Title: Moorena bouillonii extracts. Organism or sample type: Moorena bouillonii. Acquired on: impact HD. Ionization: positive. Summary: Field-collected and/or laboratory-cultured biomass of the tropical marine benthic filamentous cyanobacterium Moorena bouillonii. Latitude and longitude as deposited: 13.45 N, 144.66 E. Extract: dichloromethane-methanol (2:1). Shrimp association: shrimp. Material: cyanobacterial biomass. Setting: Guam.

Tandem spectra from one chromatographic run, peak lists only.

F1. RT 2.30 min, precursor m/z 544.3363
strong (>30%): 164.0850 290.1258
medium (5-30%): 99.0146 165.0889 224.1467 262.1302 291.1300
weak (<5%): 128.0817 156.0788 225.1507 283.1906 417.2332

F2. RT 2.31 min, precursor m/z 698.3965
strong (>30%): 164.0850 290.1262
medium (5-30%): 99.0145 165.0883 262.1296 291.1297 417.2316 418.2354
weak (<5%): 224.1479 544.3363

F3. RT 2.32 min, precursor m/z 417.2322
strong (>30%): 164.0848
medium (5-30%): 99.0144 165.0881 290.1263
weak (<5%): 121.0381 262.1318

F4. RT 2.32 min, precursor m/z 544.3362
strong (>30%): 164.0850 290.1261
medium (5-30%): 99.0144 128.0810 156.0797 165.0885 224.1473 262.1300 291.1300 417.2311
weak (<5%): 225.1507 283.1888

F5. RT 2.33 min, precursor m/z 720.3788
strong (>30%): 720.3782
weak (<5%): 282.0772 283.0802 284.0736 291.1548 310.0718 311.0773 312.0715 312.1096 313.1131 400.1978 431.2391 432.2412 437.1770 438.1831 439.1756 564.2816 566.2830 622.3400

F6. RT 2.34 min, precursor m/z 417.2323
strong (>30%): 164.0849
medium (5-30%): 99.0147 165.0880 290.1260
weak (<5%): 121.0379 262.1293

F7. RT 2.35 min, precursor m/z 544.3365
strong (>30%): 164.0850 290.1260
medium (5-30%): 99.0143 128.0808 156.0786 165.0884 224.1477 262.1296 291.1298 417.2312
weak (<5%): 225.1500 283.1875

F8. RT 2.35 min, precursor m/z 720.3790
strong (>30%): 720.3785
weak (<5%): 282.0764 284.0739 291.1553 310.0723 312.0696 312.1094 313.1132 368.6672 431.2390 432.2428 437.1764 556.2545 564.2825 622.3409

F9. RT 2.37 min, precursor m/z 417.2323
strong (>30%): 164.0850
medium (5-30%): 99.0146 165.0885 290.1260
weak (<5%): 121.0382 262.1297

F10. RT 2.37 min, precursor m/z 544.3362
strong (>30%): 164.0850 290.1262
medium (5-30%): 99.0145 156.0791 165.0881 224.1476 262.1299 291.1300 417.2309
weak (<5%): 128.0814 225.1509 283.1895

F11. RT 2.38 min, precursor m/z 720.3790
strong (>30%): 720.3792
medium (5-30%): 312.1098 431.2404
weak (<5%): 282.0758 284.0748 310.0722 312.0687 313.1136 368.6678 432.2441 437.1786 556.2565 564.2821 622.3406

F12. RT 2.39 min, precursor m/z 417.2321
strong (>30%): 164.0849
medium (5-30%): 99.0145 165.0882 290.1257
weak (<5%): 121.0382 262.1290 291.1291

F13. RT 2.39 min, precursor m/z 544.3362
strong (>30%): 164.0849 290.1260
medium (5-30%): 99.0144 156.0787 165.0883 224.1474 262.1295 291.1297
weak (<5%): 128.0813 417.2329

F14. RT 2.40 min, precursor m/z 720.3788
strong (>30%): 720.3784
medium (5-30%): 312.1100 431.2390
weak (<5%): 282.0764 284.0739 310.0728 312.0698 313.1137 432.2408 437.1782 556.2540 564.2830 622.3393

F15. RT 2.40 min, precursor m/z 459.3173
strong (>30%): 136.0508 168.0802 185.1083 323.2223
medium (5-30%): 153.0788 169.0838 186.1114 324.2254
weak (<5%): 137.0545 291.1946 321.2072

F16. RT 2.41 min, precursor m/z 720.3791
strong (>30%): 720.3786
weak (<5%): 282.0763 310.0729 312.1095 313.1120 368.6680 431.2398 432.2422 437.1773 564.2818 622.3398

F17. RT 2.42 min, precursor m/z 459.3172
strong (>30%): 136.0507 168.0803 185.1082 323.2218
medium (5-30%): 153.0791 169.0838 186.1120 324.2255
weak (<5%): 108.0527 137.0543 291.1943 321.2066

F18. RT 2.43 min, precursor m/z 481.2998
strong (>30%): 481.2998
medium (5-30%): 345.2054
weak (<5%): 98.0283 114.0633 126.0281 142.0620 180.1195 195.1321 196.1132 208.1155 211.1250 274.1280 321.2082 324.2166 343.1920 344.1950 346.2078 347.2111 437.3045 479.2830

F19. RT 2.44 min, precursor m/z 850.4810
strong (>30%): 850.4809
medium (5-30%): 818.4557
weak (<5%): 156.0793 182.0962 522.2759 554.3009 555.3082 703.3909 704.3920 735.4174 736.4224 819.4576 820.4616 821.4599

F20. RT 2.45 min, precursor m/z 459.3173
strong (>30%): 136.0508 168.0804 185.1084 323.2220
medium (5-30%): 137.0546 153.0785 169.0835 186.1116 324.2252
weak (<5%): 139.0880 291.1933 321.2079

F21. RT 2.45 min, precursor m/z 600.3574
strong (>30%): 128.0812 156.0789
medium (5-30%): 129.0835 157.0807 164.0840 283.1889 446.2971
weak (<5%): 100.0813 165.0863 182.1693 224.1454 255.1912 284.1966 301.1756 319.1912 320.1951 368.6681 447.3019 543.3261

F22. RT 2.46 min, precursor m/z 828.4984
strong (>30%): 156.0791 213.1420 796.4714 797.4741 828.4976
medium (5-30%): 100.0826 128.0812 157.0822 182.0975 243.1553 292.1607 469.2473 554.3033 555.3066 584.3146 669.3690 681.4057 711.4172 798.4740
weak (<5%): 156.0245 168.0261 214.1452 263.1251 407.2300 518.3389 712.4193 713.4270 752.4805

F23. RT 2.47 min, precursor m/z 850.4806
strong (>30%): 850.4810
medium (5-30%): 818.4548
weak (<5%): 156.0794 182.0989 522.2764 554.3029 555.3073 703.3873 704.3936 735.4150 736.4233 737.4186 819.4578 820.4576

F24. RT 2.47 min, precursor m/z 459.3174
strong (>30%): 136.0506 168.0803 185.1083 323.2222
medium (5-30%): 153.0789 169.0833 186.1117 321.2069 324.2259
weak (<5%): 137.0538 291.1940

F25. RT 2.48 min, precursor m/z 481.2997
strong (>30%): 481.2997
medium (5-30%): 345.2054
weak (<5%): 114.0636 126.0277 142.0639 180.1179 195.1296 208.1171 211.1243 222.1329 321.2079 324.2181 329.1777 343.1914 344.1935 346.2090 347.2103 479.2849

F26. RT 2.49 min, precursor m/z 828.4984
strong (>30%): 156.0790 213.1420 796.4714 797.4743 828.4971
medium (5-30%): 100.0827 128.0811 157.0826 168.0263 182.0970 243.1550 292.1607 469.2474 554.3031 555.3056 584.3138 669.3690 681.4067 711.4178 712.4199 798.4748
weak (<5%): 137.1075 214.1449 390.2309 470.2518 518.3376 682.4081 713.4291

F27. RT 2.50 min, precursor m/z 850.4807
strong (>30%): 850.4803
medium (5-30%): 818.4534
weak (<5%): 182.0970 522.2753 554.3015 555.3063 703.3889 704.3928 735.4171 736.4172 737.4210 819.4588 820.4561

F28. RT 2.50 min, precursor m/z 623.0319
strong (>30%): 477.9849 540.0037 623.0320
medium (5-30%): 289.9306 331.9440 351.9502 393.9635 413.9697 415.9659 455.9811 475.9899 541.0073 558.0143
weak (<5%): 269.9230 353.9464 395.9581 457.9778

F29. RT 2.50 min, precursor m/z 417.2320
strong (>30%): 164.0850
medium (5-30%): 99.0140 100.0830 116.0438 121.0378 137.1073 156.0254 165.0892 182.0973 290.1271 292.1626
weak (<5%): 70.0316 111.0889 114.9926 135.0550 142.0105 149.0605 161.0367 168.0262 182.0425 208.0603 243.1548 262.1308

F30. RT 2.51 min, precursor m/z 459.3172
strong (>30%): 136.0506 168.0803 185.1083 321.2063
medium (5-30%): 137.0540 153.0790 169.0835 186.1105 322.2105 323.2222
weak (<5%): 95.0546 109.0729 324.2251
